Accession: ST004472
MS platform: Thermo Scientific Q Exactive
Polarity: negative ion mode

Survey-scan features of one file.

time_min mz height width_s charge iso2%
3.16 222.052 3.6e4 4 - -
3.17 149.001 1.8e5 4 - -
3.17 91.022 1.5e5 6 - -
3.17 242.103 9.2e4 7 - -
3.17 186.077 4.5e4 8 - -
3.17 170.082 4.3e4 6 - -
3.17 215.082 4.3e4 5 - -
3.17 250.981 4.0e4 16 - -
3.17 113.035 3.9e4 15 - -
3.18 224.165 2.0e5 6 1 -
3.18 190.037 1.1e5 11 - -
3.18 406.167 5.7e4 13 1 -
3.18 844.607 5.0e4 6 1 -
3.19 194.906 9.5e4 21 - -
3.19 94.951 7.0e4 4 - -
3.19 157.997 6.0e4 7 - -
3.20 95.025 2.6e5 32 1 -
3.21 95.980 2.2e5 40 - -
3.21 278.000 1.9e5 19 - -
3.21 320.047 5.6e4 21 - -
3.22 105.989 2.7e5 30 - -
3.22 166.983 1.7e5 21 - -
3.22 125.899 6.3e4 14 - -
3.22 236.953 6.1e4 25 - -
3.23 134.047 1.1e5 30 - -
3.23 135.031 8.2e4 19 - -
3.23 95.010 6.5e4 13 - -
3.24 123.902 1.9e5 13 - -
3.24 173.957 1.1e5 21 - -
3.24 125.900 8.7e4 13 - -
3.24 119.035 5.2e4 23 - -
3.24 167.065 4.7e4 20 - -
3.25 146.966 2.3e5 10 - -
3.25 116.071 1.4e5 29 - -
3.25 156.991 6.3e4 22 - -
3.25 155.947 5.9e4 15 - -
3.25 188.939 5.4e4 13 - -
3.25 148.906 5.0e4 28 - -
3.25 186.973 4.7e4 19 - -
3.25 115.003 3.7e4 14 - -
3.27 100.985 6.2e4 31 - -
3.28 99.006 2.9e5 18 - -
3.28 130.087 2.6e5 31 - -
3.28 165.894 9.5e4 11 - -
3.28 174.954 7.4e4 20 - -
3.28 113.022 6.9e4 13 - -
3.28 171.847 6.4e4 15 - -
3.28 204.970 5.8e4 13 - -
3.28 80.940 5.1e4 18 - -
3.28 162.960 4.7e4 14 - -
3.28 78.941 4.5e4 22 - -
3.28 176.983 3.9e4 22 - -
3.29 196.994 3.5e5 28 1 -
3.29 296.929 1.6e5 18 - -
3.29 232.979 1.3e5 17 - -
3.29 313.931 1.2e5 19 1 9
3.29 232.924 1.1e5 20 - -
3.29 163.896 1.0e5 10 - -
3.29 105.038 4.5e4 21 - -
3.29 189.038 4.1e4 21 - -
3.29 227.005 3.9e4 18 - -
3.29 305.024 3.9e4 19 - -
3.30 167.851 1.6e5 14 - -
3.30 221.030 6.7e4 24 - -
3.30 254.961 6.4e4 19 - -
3.30 80.893 5.1e4 6 - -
3.30 182.988 4.1e4 23 - -
3.30 85.974 4.1e4 7 - -
3.30 156.944 3.8e4 20 - -
3.31 140.919 3.9e5 23 - -
3.31 181.009 1.1e5 13 - -
3.31 255.881 4.5e4 19 - -
3.31 336.978 4.1e4 16 - -
3.31 338.976 4.0e4 16 - -
3.31 71.013 3.9e4 7 - -
3.31 310.902 3.8e4 20 - -
3.31 180.827 3.7e4 11 - -
3.32 142.917 4.2e5 22 - -
3.32 169.849 2.3e5 14 - -
3.32 330.861 1.6e5 17 - -
3.32 294.931 1.5e5 19 - -
3.32 146.908 1.2e5 27 - -
3.32 182.825 6.9e4 11 - -
3.32 194.940 6.5e4 28 - -
3.33 332.859 1.5e5 18 - -
3.33 169.017 6.2e4 27 - -
3.33 147.946 5.8e4 23 - -
3.34 158.124 2.4e5 4 - -
3.34 157.998 2.3e5 6 - -
3.34 72.009 6.9e4 37 - -
3.35 222.765 4.1e4 17 - -
3.36 188.035 3.3e5 35 - -
3.36 80.893 4.5e4 11 - -
3.36 253.883 4.4e4 21 - -
3.36 78.896 3.9e4 12 - -
3.36 85.974 3.6e4 11 - -
3.37 108.996 3.2e5 23 - -
3.37 80.940 4.2e4 13 - -
3.38 96.977 1.4e5 47 - -
3.38 122.024 4.1e4 6 - -
3.39 135.045 1.0e5 10 - -
3.39 164.043 6.8e4 22 - -
3.39 158.999 4.1e4 7 - -
3.42 121.014 6.3e4 34 - -
3.42 115.003 5.4e4 7 - -
3.43 95.010 6.4e4 13 - -
3.44 91.055 4.6e4 22 - -
3.46 165.040 6.9e4 8 - -
3.47 147.012 5.8e4 16 - -
3.47 99.009 5.6e4 20 - -
3.47 361.064 4.8e4 17 - -
3.48 157.053 1.2e5 8 - -
3.48 156.065 1.1e5 31 - -
3.48 94.951 6.5e4 28 - -
3.48 122.024 4.7e4 3 - -
3.49 190.087 3.2e5 16 1 -
3.52 135.045 1.2e5 9 - -
3.52 303.233 6.2e4 19 - -
3.52 340.924 4.1e4 28 - -
3.52 159.009 3.7e4 35 - -
3.53 122.024 4.4e4 5 - -
3.54 95.010 5.6e4 10 - -
3.55 129.103 5.4e4 10 - -
3.55 119.035 3.9e4 5 - -
3.57 108.996 1.9e5 7 - -
3.57 159.129 8.4e4 8 - -
3.58 129.009 5.9e4 10 - -
3.59 132.045 1.6e5 13 - -
3.59 169.040 7.6e4 59 - -
3.59 95.010 5.5e4 8 - -
3.60 122.024 3.9e4 2 - -
3.61 143.991 1.3e5 2 - -
3.61 146.052 6.0e4 26 - -
3.62 311.295 3.8e4 16 - -
3.63 131.069 1.8e5 26 - -
3.63 135.045 1.3e5 6 - -
3.63 156.045 8.8e4 26 - -
3.63 285.271 7.2e4 20 - -
3.63 309.170 5.9e4 14 - -
3.63 157.077 5.3e4 23 - -
3.63 94.951 5.0e4 10 - -
3.64 157.053 1.3e5 10 - -
3.64 200.119 5.9e4 205 - -
3.64 283.111 4.1e4 11 - -
3.65 221.082 5.8e4 13 - -
3.65 131.060 3.6e4 19 - -
3.67 129.102 5.9e4 8 - -
3.68 130.059 3.3e5 13 - -
3.68 159.058 2.7e5 24 - -
3.68 248.997 5.9e4 12 - -
3.69 176.071 2.8e5 28 - -
3.70 218.082 8.2e4 24 - -
3.71 281.248 2.7e5 19 - -
3.71 211.036 2.4e5 22 - -
3.71 144.100 1.8e5 2 1 -
3.71 447.134 1.2e5 17 - -
3.71 120.045 7.8e4 24 - -
3.71 169.077 7.5e4 19 - -
3.71 145.042 5.5e4 22 - -
3.72 75.008 2.0e5 4 - -
3.72 92.050 1.6e5 14 - -
3.72 146.061 1.1e5 20 - -
3.72 225.139 5.1e4 33 - -
3.73 166.051 6.5e4 25 - -
3.73 215.082 6.5e4 32 - -
3.73 442.332 5.1e4 17 - -
3.74 157.053 1.2e5 5 - -
3.74 257.239 1.1e5 4 - -
3.74 414.301 9.7e4 13 - -
3.74 255.102 9.2e4 7 - -
3.74 200.046 3.9e4 32 - -
3.75 264.008 1.8e5 16 - -
3.75 282.252 6.0e4 19 - -
3.76 144.101 1.6e5 11 - -
3.76 159.128 8.7e4 4 - -
3.76 129.103 4.1e4 5 - -
3.77 255.362 1.0e5 6 1 -
3.79 257.240 1.1e5 4 - -
3.80 269.248 8.4e4 23 - -
3.80 169.061 4.0e4 35 - -
3.80 283.417 3.8e4 11 - -
3.80 181.941 3.6e4 12 - -
3.81 279.233 1.7e5 20 - -
3.81 188.905 5.8e4 60 - -
3.82 143.990 1.5e5 9 - -
3.82 135.045 1.4e5 9 - -
3.82 159.000 6.9e4 13 - -
3.82 283.113 4.0e4 10 - -
3.83 295.183 4.4e4 5 - -
3.83 315.254 4.2e4 22 - -
3.84 96.960 6.6e4 2 - -
3.86 143.991 1.0e5 2 - -
3.86 101.057 8.1e4 6 - -
3.86 100.992 7.7e4 2 - -
3.87 255.364 8.9e4 13 - -
3.88 257.240 1.1e5 7 - -
3.90 135.045 1.8e5 5 - -
3.90 144.100 9.3e4 10 - -
3.90 357.175 4.1e4 31 - -
3.91 158.124 3.9e5 4 - -
